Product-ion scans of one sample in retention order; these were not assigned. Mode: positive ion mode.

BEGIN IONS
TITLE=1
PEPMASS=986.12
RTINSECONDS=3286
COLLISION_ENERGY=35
421.1951 8
441.2891 5
528.0199 33
530.2461 8
616.4385 10
662.8297 19
683.1755 25
740.7185 21
742.6116 61
744.5348 9
753.1213 30
820.0897 54
823.2590 12
829.8505 17
848.4729 8
857.1772 37
864.5787 6
899.0336 30
899.8538 6
900.7347 9
908.6150 15
911.0751 11
918.4862 58
921.1512 9
922.3296 7
938.5177 52
942.5771 95
946.1772 26
947.1705 10
956.4738 100
957.4832 19
964.6178 24
965.7743 13
969.3983 7
970.5897 54
976.8828 16
END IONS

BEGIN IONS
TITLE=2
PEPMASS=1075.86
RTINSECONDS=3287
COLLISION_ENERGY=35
588.4193 60
653.4078 100
897.3544 76
END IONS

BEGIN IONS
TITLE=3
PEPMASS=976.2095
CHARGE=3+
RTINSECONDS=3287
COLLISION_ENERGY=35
937.3275 15
1170.1195 9
1184.2828 24
1188.3992 17
1216.5332 15
1877.1633 10
1890.1296 33
1913.8597 10
1918.9830 23
1920.9205 11
1922.0364 10
1924.0520 56
1930.8792 49
1932.7860 11
1934.6501 17
1945.9698 17
1947.9723 21
1955.5441 11
1957.9910 18
1961.7638 24
1966.4259 21
1967.1975 41
1968.0692 11
1968.9835 100
1970.4368 15
1971.1671 17
1971.9709 16
1973.9442 12
1978.6676 57
1979.9713 20
1981.3868 14
1982.8601 19
1985.4205 24
1986.5841 16
1990.4764 43
1997.3297 13
END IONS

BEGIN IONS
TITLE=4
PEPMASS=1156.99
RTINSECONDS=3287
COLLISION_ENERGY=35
441.2958 6
730.1981 21
731.8170 8
795.5148 14
827.9679 13
836.6241 21
845.2391 13
848.6493 23
882.0768 16
899.8927 19
991.8247 11
1033.2375 11
1070.3353 19
1071.6750 14
1082.7970 95
1094.7483 26
1095.8253 10
1128.6472 28
1130.7827 100
1132.0297 12
1133.5968 7
END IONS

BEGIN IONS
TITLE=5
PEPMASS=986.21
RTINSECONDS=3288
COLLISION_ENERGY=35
286.9704 4
687.3271 16
742.7676 3
776.4938 14
791.8250 3
844.8029 7
886.5881 6
923.6267 6
927.8972 30
941.2677 100
946.4960 28
963.5505 20
965.1982 51
966.0435 7
968.7201 4
973.5637 42
974.9443 10
END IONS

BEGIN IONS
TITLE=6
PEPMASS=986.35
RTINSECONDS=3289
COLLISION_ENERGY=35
426.8546 12
653.5452 45
682.4695 28
683.1175 14
714.9929 26
719.4540 15
737.5895 27
742.4995 29
748.5667 14
786.5790 34
825.5594 13
846.9095 20
856.0533 27
858.0010 18
863.5951 14
865.9844 15
870.2274 66
871.0042 21
884.1770 12
896.1686 28
899.4236 100
900.6960 47
902.4446 25
915.4586 76
929.0388 45
930.9366 19
932.4291 29
940.0526 78
949.8724 17
957.5298 47
960.0728 22
962.4298 48
964.4432 83
965.4990 82
968.0378 33
970.7361 79
END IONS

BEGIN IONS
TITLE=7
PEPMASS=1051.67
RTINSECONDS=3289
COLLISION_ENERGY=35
471.3883 14
546.3607 6
622.2086 67
750.7598 83
806.7490 16
833.3082 30
864.9120 18
903.3463 100
983.5774 18
992.1086 38
1009.2365 28
1026.3127 92
1032.5752 97
END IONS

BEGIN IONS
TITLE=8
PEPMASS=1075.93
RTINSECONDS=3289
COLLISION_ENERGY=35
628.3816 5
629.2360 12
644.5588 6
672.6392 12
678.0289 29
719.6163 7
742.5081 51
754.2112 17
865.5487 5
910.6686 5
935.2047 46
1035.7380 100
1036.3881 13
1046.3208 20
1048.8177 7
1053.3418 18
END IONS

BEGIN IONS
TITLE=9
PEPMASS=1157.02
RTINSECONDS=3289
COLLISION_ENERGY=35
581.6364 9
602.1195 11
922.1705 11
1021.6162 12
1043.2642 8
1045.2581 16
1069.9243 6
1089.4900 9
1097.9966 62
1118.8213 39
1122.7599 100
1134.6299 25
1136.6500 73
END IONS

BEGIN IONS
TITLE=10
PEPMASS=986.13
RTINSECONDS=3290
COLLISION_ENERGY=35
563.1749 7
629.9022 15
731.5474 23
811.2617 11
811.9849 6
826.6473 5
881.1813 73
883.4497 8
885.3386 25
896.7888 38
898.8470 5
900.0073 11
900.6221 10
915.1482 47
941.1099 35
950.4569 100
961.1741 43
963.2563 40
964.8239 7
966.0280 29
967.4578 24
969.6404 64
970.8278 10
971.5201 8
END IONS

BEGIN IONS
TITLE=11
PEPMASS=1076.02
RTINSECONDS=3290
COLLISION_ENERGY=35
480.2496 4
519.1107 9
615.7140 28
647.1185 16
742.6968 58
785.7830 26
791.8848 100
825.8214 19
894.6787 63
968.7351 15
1053.4415 87
1056.4070 21
1057.5781 11
END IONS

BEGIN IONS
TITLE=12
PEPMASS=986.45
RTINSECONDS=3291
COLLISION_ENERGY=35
529.4984 20
576.6296 12
580.4568 14
616.1733 9
626.9058 5
633.5155 10
673.3048 8
719.4077 28
725.2841 21
730.8829 20
742.5945 79
754.4348 40
755.1920 23
781.5999 10
792.5310 4
819.8938 20
849.6417 6
856.1091 57
863.3586 6
864.4224 4
879.4308 4
897.1085 28
898.5171 4
917.8341 14
930.1223 20
941.4653 100
942.4478 80
944.3981 33
945.1143 12
947.7477 38
949.5239 38
967.3179 7
969.5623 53
970.5199 42
972.7656 36
974.2637 35
END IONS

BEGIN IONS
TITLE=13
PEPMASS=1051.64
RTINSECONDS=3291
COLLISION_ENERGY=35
365.1644 12
382.1003 9
599.2880 24
742.4152 12
751.7904 36
797.2371 55
835.7068 30
889.8563 45
940.4421 32
966.3649 46
1008.1006 7
1020.1820 25
1034.8176 100
END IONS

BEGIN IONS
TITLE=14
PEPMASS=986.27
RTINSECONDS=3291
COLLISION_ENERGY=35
631.4369 66
660.5823 28
856.4501 5
865.2521 45
867.8346 36
942.8156 100
965.9158 74
END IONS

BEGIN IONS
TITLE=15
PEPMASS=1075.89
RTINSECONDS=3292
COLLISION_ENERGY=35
441.2594 14
506.3180 16
742.4227 55
743.6459 46
798.2416 16
820.0288 41
820.7301 100
826.3058 31
848.1542 10
1013.2222 75
1021.0524 15
1053.5071 40
1057.8003 31
1059.2921 31
1062.7394 30
END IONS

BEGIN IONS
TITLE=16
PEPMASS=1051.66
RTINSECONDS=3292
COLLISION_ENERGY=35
632.2266 16
633.9570 47
650.3646 48
677.3765 94
890.4161 7
913.6602 33
941.8612 62
985.3568 25
1033.0295 25
1035.0652 100
END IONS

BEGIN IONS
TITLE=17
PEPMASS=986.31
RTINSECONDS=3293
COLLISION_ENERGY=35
511.8786 10
542.0344 18
547.7939 20
616.6302 10
636.4172 19
649.1866 46
653.4265 70
669.7308 12
683.0865 60
731.6318 18
749.6706 19
754.5682 40
760.0430 39
777.5051 22
792.7668 40
864.7407 21
868.8320 91
870.2062 40
884.0011 54
892.2565 21
902.5740 24
918.9720 52
922.1783 14
929.3052 13
941.0703 100
941.7985 58
942.6320 26
943.4183 37
944.1877 28
946.5372 63
954.0685 48
957.8862 24
966.7163 15
969.7792 22
970.8132 96
971.4502 53
END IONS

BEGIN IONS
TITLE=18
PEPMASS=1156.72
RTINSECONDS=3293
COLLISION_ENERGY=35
367.9833 6
488.4382 13
869.6460 38
1041.7310 100
1123.4561 39
END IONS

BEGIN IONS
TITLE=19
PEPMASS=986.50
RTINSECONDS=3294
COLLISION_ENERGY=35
610.8378 15
638.5707 32
719.7770 15
725.2175 21
731.0581 15
732.1451 15
742.5126 14
743.3252 17
792.4054 19
799.2524 14
810.9744 13
844.0419 52
847.2396 22
863.4388 18
867.7539 16
870.9500 33
879.3651 16
881.7865 46
882.8427 18
884.5970 24
890.7349 16
900.1093 55
911.7898 53
917.5903 44
918.2985 17
921.0264 14
948.8962 15
952.2415 13
954.8018 52
957.0774 34
959.1873 33
963.9380 31
966.0203 26
967.4048 100
968.4404 18
969.3232 64
END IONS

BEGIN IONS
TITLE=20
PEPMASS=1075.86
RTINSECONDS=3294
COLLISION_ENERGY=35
441.4039 13
495.7828 19
725.5239 100
825.8647 16
959.8358 27
980.0973 25
983.7677 27
984.4241 35
987.0507 5
987.9150 45
1052.9407 54
END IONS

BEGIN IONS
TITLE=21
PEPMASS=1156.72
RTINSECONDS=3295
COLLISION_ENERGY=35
669.1729 9
669.8367 31
915.3135 16
957.8323 7
1133.1036 100
END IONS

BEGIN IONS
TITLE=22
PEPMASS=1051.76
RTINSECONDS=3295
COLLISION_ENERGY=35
389.3444 10
561.3421 7
614.5671 3
867.7937 17
967.1722 11
984.5514 16
1015.3169 100
1018.3096 20
1020.3340 16
1041.6819 4
1043.0938 7
END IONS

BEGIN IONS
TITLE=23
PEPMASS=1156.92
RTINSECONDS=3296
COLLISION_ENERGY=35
691.2821 8
742.4271 4
826.4757 12
980.2357 32
997.9292 16
1074.0133 69
1110.6813 100
1111.7642 8
END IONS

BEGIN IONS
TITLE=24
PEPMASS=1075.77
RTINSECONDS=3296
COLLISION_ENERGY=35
697.6017 55
725.4077 14
897.1658 43
898.9496 12
906.6145 24
915.1324 17
936.6237 55
943.8325 10
944.9078 23
977.5143 10
991.3573 58
1011.6399 11
1013.7269 18
1014.4961 19
1021.8171 26
1043.8044 100
1047.4803 18
END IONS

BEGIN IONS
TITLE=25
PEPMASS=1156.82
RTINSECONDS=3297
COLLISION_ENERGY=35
951.6355 100
1140.0831 49
END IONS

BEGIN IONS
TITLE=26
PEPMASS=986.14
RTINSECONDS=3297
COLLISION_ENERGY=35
474.9011 6
528.9017 9
548.5535 13
571.6395 41
610.2750 3
662.5687 5
685.7402 9
708.5737 12
742.7525 33
744.0773 16
831.8608 7
865.0007 31
867.7650 100
881.5208 18
888.3503 11
900.7190 22
908.4521 13
911.0887 10
921.7766 18
949.8987 5
966.1371 97
968.9299 55
END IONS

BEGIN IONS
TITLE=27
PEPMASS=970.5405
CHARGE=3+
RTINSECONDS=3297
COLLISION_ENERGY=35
859.7660 7
931.6472 14
941.0214 8
1029.5608 10
1085.8027 6
1151.4866 6
1182.4011 9
1235.1941 13
1340.3912 25
1850.0846 10
1856.2439 21
1886.0724 7
1892.7596 16
1896.8246 62
1898.1952 6
1901.2614 11
1904.7531 43
1912.2941 31
1917.0803 17
1919.0856 18
1932.5599 22
1945.0852 17
1947.1371 17
1951.2864 15
1955.4091 33
1965.4181 6
1969.0812 13
1973.5167 12
1974.4149 100
1976.9296 56
1983.2635 94
1986.0988 12
1994.4479 19
1995.1921 40
1996.6449 10
1998.4358 6
END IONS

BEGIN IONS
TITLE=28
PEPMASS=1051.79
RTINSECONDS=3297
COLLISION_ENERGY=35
643.3821 28
757.7357 16
827.7294 100
935.2343 41
952.4951 30
1004.7610 22
1007.6326 10
1021.5536 44
1030.9585 7
END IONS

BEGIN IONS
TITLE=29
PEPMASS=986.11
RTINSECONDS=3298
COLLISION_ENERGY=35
449.3020 11
533.2214 9
547.2706 3
548.4489 8
577.1953 20
647.4012 23
725.1445 17
742.7130 10
765.2427 15
781.7689 12
825.9268 19
862.8955 20
865.8074 13
874.4517 4
882.1720 30
897.7609 20
900.5946 28
906.7805 19
918.6611 20
942.6666 13
953.7130 12
959.7723 13
961.1241 18
965.3873 100
966.0791 44
966.8812 4
967.7324 73
969.5121 64
970.1595 12
976.1722 11
977.8234 18
END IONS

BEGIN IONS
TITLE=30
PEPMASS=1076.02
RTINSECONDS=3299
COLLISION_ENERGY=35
417.2863 5
548.6716 16
640.3851 13
712.4797 35
732.1403 7
754.1279 48
786.2398 51
825.7130 82
870.2474 47
898.6992 9
959.7560 9
965.7958 100
1008.5422 10
1029.3701 25
1031.5667 36
1038.9998 20
1055.0839 89
1057.1577 52
1057.8003 10
1064.5796 9
END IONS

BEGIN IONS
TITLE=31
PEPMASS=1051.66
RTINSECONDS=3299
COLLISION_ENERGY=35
430.1946 4
597.1625 9
977.8630 13
1026.7598 100
END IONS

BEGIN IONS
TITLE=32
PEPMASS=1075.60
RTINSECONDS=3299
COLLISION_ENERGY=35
787.5243 100
1057.1328 67
1058.1628 48
END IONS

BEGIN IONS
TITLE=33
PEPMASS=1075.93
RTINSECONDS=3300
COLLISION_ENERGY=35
613.7870 15
633.1555 6
692.8854 11
694.9110 12
725.9413 44
754.4974 63
789.3971 10
792.1566 38
797.6360 3
856.1876 36
886.0605 51
977.1465 11
977.7705 16
987.6560 15
988.4854 41
990.1724 33
994.6428 9
1007.1277 60
1018.5692 28
1019.5154 20
1020.7966 5
1031.6255 62
1034.4924 26
1037.0082 100
1042.6478 27
1045.2249 47
1047.8123 74
1054.4553 83
END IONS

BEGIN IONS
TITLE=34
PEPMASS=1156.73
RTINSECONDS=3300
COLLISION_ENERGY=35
734.4619 100
749.7736 61
928.8347 44
961.0410 53
END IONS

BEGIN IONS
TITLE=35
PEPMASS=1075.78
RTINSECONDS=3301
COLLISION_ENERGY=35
653.6657 100
972.4513 46
1021.5901 28
END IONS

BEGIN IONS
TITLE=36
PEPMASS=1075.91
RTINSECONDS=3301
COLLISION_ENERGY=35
594.5934 30
748.1834 44
781.5003 12
1033.9594 100
1034.6914 65
1039.0378 48
1054.1981 63
END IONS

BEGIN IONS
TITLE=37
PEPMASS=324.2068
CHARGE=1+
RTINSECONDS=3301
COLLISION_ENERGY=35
268.1521 100
END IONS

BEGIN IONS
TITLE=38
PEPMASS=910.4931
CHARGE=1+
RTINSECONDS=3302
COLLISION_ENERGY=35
507.1859 8
526.5575 11
624.6341 9
625.5474 13
669.8720 17
711.5407 9
714.3934 5
731.6921 13
742.6292 34
751.0152 22
752.1958 6
753.3087 11
757.8138 8
770.2963 12
771.6136 85
772.4970 18
774.6352 12
788.5715 6
825.5196 29
830.5364 43
835.8158 36
838.9520 42
849.3735 71
854.8347 37
863.4543 56
868.6301 53
874.5797 17
884.7924 16
886.8061 6
887.6055 8
891.0554 24
891.9493 100
894.3254 9
895.4832 8
897.3723 7
898.1378 15
END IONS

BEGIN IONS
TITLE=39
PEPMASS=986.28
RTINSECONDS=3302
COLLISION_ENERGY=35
441.3907 17
548.2243 19
610.7067 12
626.1301 13
682.7403 27
719.2690 17
748.1594 11
771.4598 9
781.6851 10
790.0210 18
791.9098 21
792.5801 18
857.3201 14
859.3202 10
863.6915 25
870.2028 17
873.8220 11
894.4153 20
897.2637 49
905.9978 52
915.0974 17
917.9335 11
920.7058 13
921.5906 13
931.8926 10
937.5673 38
941.6177 100
942.5547 43
952.7151 18
953.5865 8
956.9290 28
959.0015 20
959.6155 10
965.6047 62
966.9159 54
969.3411 25
END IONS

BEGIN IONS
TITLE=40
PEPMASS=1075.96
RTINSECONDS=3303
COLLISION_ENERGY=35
418.8499 10
610.8989 14
654.6569 11
685.9949 3
742.7269 4
761.8073 5
791.8167 37
888.8635 39
991.6047 100
1015.9391 10
END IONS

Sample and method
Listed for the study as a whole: food metagenome, blank sample
Instrument: LTQ-FT (Thermo Fisher Scientific)
Sample: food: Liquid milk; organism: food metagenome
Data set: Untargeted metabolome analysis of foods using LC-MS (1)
